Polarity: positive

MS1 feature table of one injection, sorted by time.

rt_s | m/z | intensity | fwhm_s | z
961 | 254.865 | 4.4e4 | 20 | -
961 | 202.926 | 4.2e4 | 14 | -
961 | 562.724 | 4.1e4 | 20 | -
963 | 144.982 | 7.5e5 | 12 | -
963 | 452.699 | 4.4e5 | 16 | -
963 | 318.783 | 3.0e5 | 14 | -
963 | 838.612 | 2.9e5 | 12 | 1
963 | 776.612 | 2.7e5 | 12 | -
963 | 514.700 | 2.6e5 | 16 | -
963 | 97.040 | 2.3e5 | 25 | -
963 | 552.655 | 1.9e5 | 14 | -
963 | 642.697 | 1.8e5 | 14 | -
963 | 876.569 | 1.8e5 | 12 | -
963 | 94.933 | 1.6e5 | 22 | -
963 | 98.926 | 1.6e5 | 16 | -
963 | 508.665 | 1.4e5 | 16 | -
963 | 714.611 | 1.2e5 | 12 | -
963 | 814.567 | 1.1e5 | 18 | -
963 | 236.838 | 1.0e5 | 16 | -
963 | 742.653 | 9.3e4 | 16 | -
963 | 374.750 | 9.0e4 | 14 | -
963 | 752.566 | 8.8e4 | 12 | -
963 | 510.663 | 7.8e4 | 14 | -
963 | 816.566 | 7.0e4 | 12 | -
963 | 418.739 | 6.5e4 | 12 | -
963 | 456.695 | 5.8e4 | 12 | -
963 | 232.040 | 5.8e4 | 33 | -
963 | 172.919 | 5.5e4 | 31 | -
963 | 654.610 | 5.1e4 | 14 | -
963 | 155.118 | 4.8e4 | 20 | -
963 | 250.843 | 4.7e4 | 23 | -
963 | 421.173 | 4.7e4 | 48 | -
963 | 186.149 | 4.5e4 | 13 | -
963 | 94.856 | 4.3e4 | 20 | -
963 | 780.610 | 4.3e4 | 14 | -
963 | 237.100 | 3.5e4 | 23 | -
963 | 198.923 | 3.4e4 | 24 | -
963 | 165.091 | 3.3e4 | 28 | -
963 | 395.410 | 3.1e4 | 60 | -
963 | 203.183 | 2.7e4 | 72 | -
